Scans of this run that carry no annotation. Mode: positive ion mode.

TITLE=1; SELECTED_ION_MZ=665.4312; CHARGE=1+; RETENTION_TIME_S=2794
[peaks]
	146.9816:6
	149.0589:4
	184.0736:4
	185.1802:2
	217.0166:3
	218.0199:4
	261.2602:2
	304.7575:2
	439.2034:6
	441.1811:5
	471.3306:4
	479.2345:21
	495.2648:8
	497.2430:38
	510.1126:2
	535.2975:51
	540.4729:9
	541.4774:23
	553.3050:16
	591.3588:82
	609.3601:3
	647.4225:100
END

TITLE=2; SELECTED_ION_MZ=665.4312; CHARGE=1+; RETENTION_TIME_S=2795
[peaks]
	541.5734:2
	553.3809:4
	591.4615:15
	609.4444:34
	647.5348:100
END

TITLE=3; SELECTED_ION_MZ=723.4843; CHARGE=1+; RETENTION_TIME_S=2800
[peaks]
	146.9819:13
	500.4834:3
	518.4930:2
	540.4747:100
	664.4671:28
END

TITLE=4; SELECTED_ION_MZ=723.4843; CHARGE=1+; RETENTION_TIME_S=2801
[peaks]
	540.5422:7
	664.5372:100
	705.5950:2
END

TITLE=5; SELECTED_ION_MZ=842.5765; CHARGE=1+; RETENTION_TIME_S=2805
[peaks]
	184.0318:8
	200.0144:8
	283.3455:7
	393.1092:9
	454.4721:8
	463.1479:26
	481.3389:10
	487.3961:24
	489.3032:14
	500.5412:20
	513.3849:17
	518.6545:28
	531.2866:8
	598.6479:7
	627.3318:8
	642.6664:8
	657.4825:25
	659.5000:8
	673.5742:8
	699.7202:16
	701.5884:10
	711.0538:7
	726.6008:9
	741.5549:100
	742.7387:10
	757.7690:10
	764.6915:8
	782.6739:15
	783.5986:14
	784.5768:17
	807.7097:17
	811.8275:9
	812.9705:9
	824.5948:52
	825.2769:8
	825.9056:11
END

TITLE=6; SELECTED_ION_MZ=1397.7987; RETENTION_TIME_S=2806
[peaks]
	696.3206:22
	697.3927:16
	884.7260:9
	885.6846:24
	1249.8446:11
	1250.8302:100
	1251.8326:61
	1252.8157:15
END

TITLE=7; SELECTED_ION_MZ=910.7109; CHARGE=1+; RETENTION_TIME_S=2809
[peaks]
	283.1944:18
	285.0833:17
	311.2953:17
	339.3996:13
	431.3398:16
	463.4255:29
	470.4744:25
	592.5180:13
	607.4467:13
	626.7360:14
	642.5787:15
	649.8322:25
	650.6455:49
	651.9499:65
	669.8923:17
	711.8119:19
	725.9821:49
	726.7854:48
	727.6578:25
	728.8491:21
	741.7256:24
	778.5947:16
	789.5047:16
	791.4727:13
	793.7437:14
	800.4923:17
	816.7620:22
	825.9008:14
	847.7175:19
	850.6985:18
	851.7736:37
	852.7974:22
	874.7601:14
	892.8550:100
	893.7756:53
	902.1486:22
END

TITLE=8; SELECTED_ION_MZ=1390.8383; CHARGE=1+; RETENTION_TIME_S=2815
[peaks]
	528.2451:37
	539.6913:25
	702.6402:27
	717.5372:41
	726.6766:84
	760.7028:63
	773.8514:28
	793.8999:20
	834.5458:36
	876.6031:50
	880.7546:74
	901.4604:18
	908.2761:22
	980.6324:35
	999.6843:34
	1036.7095:44
	1075.8262:26
	1124.1044:86
	1127.8671:69
	1200.6924:60
	1229.9500:17
	1232.8618:61
	1249.6981:46
	1308.0665:19
	1320.4785:100
	1332.4003:58
	1335.7921:45
	1351.2551:21
	1374.7759:86
	1375.5961:85
END

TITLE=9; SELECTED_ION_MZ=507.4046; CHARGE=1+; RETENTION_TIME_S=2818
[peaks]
	207.1887:4
	225.0618:2
	243.2337:2
	253.1526:6
	255.1935:2
	257.2248:2
	265.2332:3
	266.1917:2
	271.0295:2
	321.3146:3
	327.3852:5
	335.2548:2
	353.3650:4
	391.3889:2
	393.2393:3
	407.4808:6
	409.4644:6
	437.5313:2
	443.4228:3
	447.2972:17
	448.4031:7
	450.7837:4
	453.4885:3
	462.5068:3
	463.5118:2
	465.3806:4
	471.4926:17
	488.4929:6
	489.5293:100
	490.4796:16
	495.3204:3
	498.3527:3
	499.0410:3
END

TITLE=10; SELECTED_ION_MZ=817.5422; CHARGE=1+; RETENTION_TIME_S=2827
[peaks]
	163.1118:6
	184.0735:9
	198.9743:16
	219.1744:100
	283.0186:3
	308.1241:2
	463.2227:2
END

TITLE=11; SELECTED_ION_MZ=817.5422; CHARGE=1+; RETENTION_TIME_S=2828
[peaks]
	179.0649:3
	184.0454:2
	198.9628:3
	203.1045:9
	219.1129:100
	461.3287:2
	470.3078:3
	526.3127:8
	535.5071:5
	537.4413:2
	576.2234:14
	631.8674:3
	632.4999:12
	687.4847:4
	688.4664:29
	742.3041:2
	743.7490:17
	744.5262:55
	757.5535:2
	799.6558:7
	800.7142:4
END

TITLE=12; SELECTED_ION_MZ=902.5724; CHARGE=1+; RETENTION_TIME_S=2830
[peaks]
	198.9742:27
	239.2764:16
	241.8604:17
	250.7323:15
	283.9240:16
	316.0562:19
	339.1958:18
	404.9159:20
	441.2543:18
	480.4850:18
	515.9085:15
	636.2027:17
	644.5514:19
	708.9264:21
	764.7121:17
	817.4935:100
END

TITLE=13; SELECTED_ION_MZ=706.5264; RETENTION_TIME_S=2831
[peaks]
	184.0734:100
	185.0770:28
	186.0778:12
	706.5320:4
END

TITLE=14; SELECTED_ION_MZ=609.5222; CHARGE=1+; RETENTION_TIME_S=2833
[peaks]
	91.0542:80
	93.0695:71
	95.0492:35
	95.0852:100
	109.1008:62
	113.9710:37
	119.0855:89
	121.1013:71
	129.0684:44
	131.0854:64
	133.1007:93
	145.1012:93
	147.1165:85
	148.0242:36
	148.1846:34
	148.9686:49
	159.1172:33
	160.1289:45
	171.0126:35
	173.0945:45
	173.1331:48
	176.8740:40
	183.1153:46
	184.0748:59
	187.1463:40
	202.2208:46
	238.8506:31
	261.7946:38
	365.4102:37
	393.8699:41
	425.4724:35
	455.4575:42
	471.1675:38
	471.7026:39
	472.5508:35
END

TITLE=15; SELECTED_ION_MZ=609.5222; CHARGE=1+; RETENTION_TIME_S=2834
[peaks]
	141.0454:6
	154.9579:6
	159.0794:5
	163.0938:7
	169.1118:7
	183.1603:8
	211.1210:5
	235.1253:5
	241.1584:5
	263.3306:12
	267.1853:13
	281.1823:39
	293.2649:16
	311.2737:5
	353.3918:5
	355.0655:75
	367.3452:8
	369.3664:16
	415.2993:6
	463.3861:5
	477.3691:8
	491.6572:6
	497.3702:6
	533.5352:8
	535.5209:7
	549.6070:15
	551.5137:16
	552.5634:6
	553.3992:14
	563.5597:9
	568.2137:7
	576.0896:7
	580.5641:5
	590.6836:20
	591.5658:100
	592.4104:42
END

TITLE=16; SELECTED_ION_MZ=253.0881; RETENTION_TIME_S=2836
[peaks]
	59.0315:40
	123.0505:6
	136.9620:7
	138.0836:7
	139.0301:3
	147.0747:4
	148.9855:3
	153.1783:2
	155.0036:2
	165.0364:3
	168.9934:8
	175.0307:2
	176.9840:7
	178.1291:3
	179.1427:4
	183.1129:3
	193.0544:30
	194.1937:6
	194.9868:82
	196.1343:25
	197.0924:3
	207.1473:6
	211.0077:63
	217.2087:16
	235.2624:100
	236.2592:13
END

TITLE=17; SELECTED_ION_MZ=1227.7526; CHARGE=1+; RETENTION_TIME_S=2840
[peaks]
	366.1247:19
	463.2776:15
	561.5833:12
	564.8504:14
	720.8285:5
	726.5046:10
	752.6735:11
	789.5828:13
	795.7878:9
	802.8849:28
	820.7577:30
	844.5999:24
	847.5274:31
	862.7711:9
	871.5054:10
	879.6978:17
	897.8047:18
	905.7211:10
	906.7931:20
	914.6252:18
	927.2653:8
	933.7225:25
	965.4877:12
	987.8621:12
	1023.8071:13
	1087.7776:15
	1142.6378:20
	1148.6027:6
	1154.0674:14
	1167.2600:30
	1169.9382:26
	1174.4133:12
	1182.0990:100
	1193.8024:6
	1209.9258:49
	1210.8209:8
END

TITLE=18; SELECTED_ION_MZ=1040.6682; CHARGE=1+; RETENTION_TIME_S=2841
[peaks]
	264.1888:3
	518.6113:7
	536.5991:26
	698.7140:5
	709.5869:3
	842.7504:2
	856.8336:3
	860.7029:12
	878.5587:8
	879.5374:3
	929.7921:6
	955.5555:17
	980.3558:2
	981.5173:3
	997.6138:3
	1022.6874:100
END

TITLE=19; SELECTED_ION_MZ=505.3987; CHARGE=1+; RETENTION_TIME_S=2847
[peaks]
	119.0610:4
	123.0923:7
	197.1296:4
	203.0732:7
	239.0059:5
	259.1732:4
	282.3335:4
	293.2053:7
	297.2393:4
	307.2510:4
	319.2078:5
	337.2287:4
	342.8496:5
	347.4036:14
	354.1995:6
	390.0760:6
	393.4652:6
	407.3145:13
	427.4989:4
	428.4433:4
	433.9893:10
	445.3595:29
	449.1212:5
	452.3604:8
	462.6712:5
	463.2893:4
	463.9101:8
	469.4044:6
	473.4276:7
	477.5741:12
	480.4093:8
	486.2299:15
	487.5519:100
	488.4587:41
	489.4140:4
	496.5209:4
END

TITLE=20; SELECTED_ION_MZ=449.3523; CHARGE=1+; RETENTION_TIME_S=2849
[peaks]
	85.0333:32
	86.1077:12
	99.1136:25
	100.0563:15
	141.0330:87
	142.0470:71
	143.0474:20
	148.9002:27
	149.9204:17
	151.0656:10
	166.9999:4
	168.0330:5
	168.9892:2
	289.1075:43
	290.1393:100
	291.1348:97
	307.2429:11
	308.1963:29
	309.1935:31
	337.2628:7
	351.3873:3
	383.4646:4
	389.3390:6
	391.4538:5
	413.4992:4
	421.4042:2
	430.5076:5
	431.4312:37
	432.3700:4
END

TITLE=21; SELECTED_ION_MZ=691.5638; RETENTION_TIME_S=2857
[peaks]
	184.0734:100
	185.0771:27
	186.0778:12
END

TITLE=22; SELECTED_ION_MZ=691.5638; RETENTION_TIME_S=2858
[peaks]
	184.0251:100
	185.0005:31
	186.0191:14
	673.6502:15
END

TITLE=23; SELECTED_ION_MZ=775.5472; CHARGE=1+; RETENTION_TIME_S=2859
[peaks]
	184.0733:100
	185.0774:12
	323.1815:3
	339.2887:16
	400.9863:2
	445.6882:2
	473.1119:2
	576.5123:6
	698.8461:2
END

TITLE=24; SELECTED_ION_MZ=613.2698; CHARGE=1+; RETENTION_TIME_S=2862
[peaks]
	239.1875:60
	269.1547:3
	327.2832:47
	339.9886:32
	594.7773:6
	596.1806:100
END

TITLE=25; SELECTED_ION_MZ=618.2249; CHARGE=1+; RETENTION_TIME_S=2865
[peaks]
	240.1373:8
	241.2327:6
	283.3479:6
	295.2802:6
	319.1786:5
	333.1703:7
	336.1116:5
	341.3110:5
	359.2544:6
	448.2685:6
	455.4573:10
	487.5000:8
	501.4847:6
	503.2772:6
	515.0132:7
	529.4634:7
	543.5967:8
	544.8424:5
	545.5291:7
	555.6003:12
	557.5475:13
	558.4068:7
	559.6367:17
	560.6243:19
	562.4383:6
	563.6411:6
	565.4584:6
	571.5989:11
	582.2625:15
	582.9780:5
	583.7641:6
	585.5992:7
	599.5936:100
	600.6193:85
	601.5316:16
	609.1614:7
END

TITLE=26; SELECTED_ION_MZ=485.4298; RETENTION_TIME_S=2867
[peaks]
	177.0903:6
	295.1380:5
	300.3642:9
	329.2719:15
	330.1667:22
	331.2472:5
	340.9535:6
	343.3386:14
	344.2383:17
	345.1599:10
	373.3232:7
	397.3210:7
	425.2847:14
	426.3787:12
	427.4016:10
	429.3660:88
	430.2296:22
	439.4677:7
	443.4383:8
	466.5431:44
	467.4661:100
	468.4562:27
	476.7357:5
END

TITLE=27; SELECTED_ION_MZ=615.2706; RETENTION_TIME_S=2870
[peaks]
	204.1465:3
	239.2136:36
	240.2254:11
	241.2071:11
	269.2859:3
	270.3291:3
	327.3308:37
	328.3228:41
	329.3466:5
	340.0681:5
	341.1656:4
	342.0572:16
	502.4547:3
	554.4461:2
	555.6157:3
	569.5970:2
	579.7684:3
	596.6509:8
	598.1230:100
END

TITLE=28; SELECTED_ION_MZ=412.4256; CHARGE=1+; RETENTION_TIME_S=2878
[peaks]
	111.0954:3
	123.0497:6
	153.1037:3
	167.1598:3
	180.8034:3
	189.0455:3
	217.1280:9
	218.0164:5
	222.1324:4
	243.1516:4
	269.3015:3
	279.2215:4
	282.3236:6
	301.2156:28
	323.3629:4
	325.1994:3
	326.3289:4
	329.2501:3
	339.3161:3
	342.3505:18
	352.2386:19
	353.1852:9
	354.3325:13
	355.2810:5
	361.9139:3
	366.2931:3
	368.3910:3
	370.3828:3
	376.3857:9
	377.3883:34
	380.3347:3
	383.2929:4
	393.4295:3
	394.3618:100
	395.3318:55
	396.3104:3
END

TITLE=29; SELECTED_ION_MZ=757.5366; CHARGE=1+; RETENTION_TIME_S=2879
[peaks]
	124.9998:6
	155.0108:7
	184.0734:100
	185.0770:33
	186.0778:25
	187.0812:2
	339.2913:4
END

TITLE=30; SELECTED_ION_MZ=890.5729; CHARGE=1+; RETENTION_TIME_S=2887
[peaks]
	268.9805:6
	286.9904:100
	287.9939:18
	305.0004:6
	728.4686:4
END

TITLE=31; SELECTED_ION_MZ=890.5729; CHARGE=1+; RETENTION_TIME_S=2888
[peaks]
	283.0748:4
	286.9579:100
	288.1000:14
	470.4675:3
	551.5648:4
	579.4032:2
	585.6147:6
	626.5940:7
	627.7421:3
	648.5865:2
	728.5922:2
	752.6503:5
	754.8105:3
	792.7269:3
	803.7003:7
	805.5158:4
	816.7493:6
	818.6591:3
	819.6088:3
	830.7516:4
	831.7456:4
	832.7432:12
	842.5498:3
	846.5297:2
	849.9685:2
	854.8185:9
	855.8785:2
	871.7838:4
	872.7983:21
	873.7651:11
	881.5567:3
END

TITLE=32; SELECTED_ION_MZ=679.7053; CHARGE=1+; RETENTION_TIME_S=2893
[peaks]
	184.0734:100
	185.0770:16
	340.3575:44
END

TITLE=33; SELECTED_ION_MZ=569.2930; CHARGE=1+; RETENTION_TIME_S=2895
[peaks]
	345.0443:11
	401.1069:56
	457.1695:100
	513.2321:3
END

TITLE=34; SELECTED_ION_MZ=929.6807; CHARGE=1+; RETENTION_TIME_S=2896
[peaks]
	179.8722:5
	261.1998:6
	266.9589:5
	270.1440:5
	286.9903:63
	337.7681:6
	345.0301:7
	469.3287:84
	483.3450:100
	484.9451:5
	617.0214:5
	795.8723:5
	820.6600:5
END

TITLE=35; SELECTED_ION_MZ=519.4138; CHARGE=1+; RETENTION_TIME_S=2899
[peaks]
	109.1287:2
	137.1189:3
	151.0896:4
	208.1544:2
	235.2390:3
	262.2356:12
	263.2982:21
	267.2308:2
	277.2802:3
	296.3538:2
	299.2665:2
	361.3434:5
	371.3466:4
	377.3187:4
	378.3720:2
	388.3199:3
	416.3933:4
	431.4733:3
	435.4502:2
	436.4487:3
	442.3852:2
	443.4038:4
	445.3925:9
	448.4643:3
	455.5323:3
	457.5077:5
	459.3988:8
	461.5104:8
	463.4043:4
	473.4424:4
	489.5485:4
	501.4850:100
	502.4428:16
	503.3368:2
	510.9756:3
END

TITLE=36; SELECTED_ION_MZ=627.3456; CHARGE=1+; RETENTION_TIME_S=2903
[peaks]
	135.0426:5
	157.0672:7
	163.1525:6
	175.0811:5
	185.0974:5
	189.1557:5
	201.0600:5
	203.1251:5
	247.2005:8
	265.1844:13
	269.3068:8
	271.1679:6
	313.2297:8
	314.8639:52
	339.2690:100
	340.2432:12
	341.3793:33
	342.3740:49
	345.2878:20
	371.3831:10
	376.2767:9
	433.5323:7
	528.4872:6
	540.9888:6
	554.6330:5
	567.4388:10
	568.9023:8
	569.5345:12
	571.4865:9
	575.3156:5
	585.0691:13
	586.0455:5
	591.6043:9
	608.6062:34
	609.5392:59
	610.4561:7
END

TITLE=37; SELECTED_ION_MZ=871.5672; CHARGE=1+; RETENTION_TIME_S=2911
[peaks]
	97.1010:6
	109.0984:3
	118.8945:3
	120.9953:4
	125.0014:5
	168.0333:3
	172.0821:4
	184.0750:7
	201.1627:5
	251.2496:4
	261.0379:16
	265.0086:5
	269.2241:7
	269.3052:3
	283.0194:100
	295.2411:10
	302.1076:4
	313.2528:21
	343.2650:9
	367.3219:8
	369.2808:16
	385.2753:8
	387.2928:6
	407.2580:8
	420.9954:4
	449.4533:4
	473.9808:4
	475.2973:4
	505.2336:19
	555.5080:5
	589.5174:18
	591.7962:5
	611.5424:74
	638.5805:4
END

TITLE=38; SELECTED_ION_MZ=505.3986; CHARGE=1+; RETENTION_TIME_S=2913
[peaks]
	94.0025:31
	155.8423:27
	177.1266:26
	201.1630:29
	232.2470:28
	263.9127:29
	328.2500:25
	393.2045:54
	417.8725:29
	445.3900:27
	449.2722:100
END

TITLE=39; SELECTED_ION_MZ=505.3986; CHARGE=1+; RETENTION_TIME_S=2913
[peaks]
	250.2944:2
	266.2807:5
	339.4016:2
	347.3004:2
	363.3347:8
	377.3583:3
	379.4322:2
	389.4741:7
	392.3197:4
	393.3305:4
	401.2063:3
	431.4734:3
	445.5385:12
	446.8497:4
	447.4883:16
	448.3827:15
	449.3006:51
	451.5204:8
	459.5126:6
	461.3861:2
	462.8202:7
	469.4853:5
	487.5170:100
	488.4846:34
	489.1603:4
	496.8715:8
END

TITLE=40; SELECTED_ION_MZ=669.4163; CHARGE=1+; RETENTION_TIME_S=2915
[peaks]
	283.3033:8
	295.3135:6
	311.2384:4
	323.2007:9
	337.7627:8
	376.2568:5
	402.3683:5
	457.4806:9
	471.4793:5
	475.2720:4
	481.5003:4
	482.5148:5
	483.4959:8
	497.4066:8
	508.7593:4
	511.7670:5
	533.4240:4
	545.6699:10
	547.4922:4
	551.6516:4
	553.6962:5
	555.6172:6
	565.4631:5
	571.6691:5
	585.7860:5
	593.6153:19
	595.6016:7
	609.6047:12
	611.5739:100
	612.5359:5
	626.7136:7
	633.6806:12
	634.6722:5
	650.4822:13
	651.6434:89
	652.6128:18
END

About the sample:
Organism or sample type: Homo sapiens
Instrument: LTQ Orbitrap Velos
Study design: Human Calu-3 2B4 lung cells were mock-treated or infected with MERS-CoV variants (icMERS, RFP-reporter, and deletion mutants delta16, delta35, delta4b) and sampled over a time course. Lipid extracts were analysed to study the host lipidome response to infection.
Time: 12 hours
Method: lipidomics, positive mode
Treatment: MERS-CoV delta4b mutant infection
Material: Calu-3 2B4 cells
Data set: Human Calu-3 cell lipidome response to an icMERS coronavirus
Keywords: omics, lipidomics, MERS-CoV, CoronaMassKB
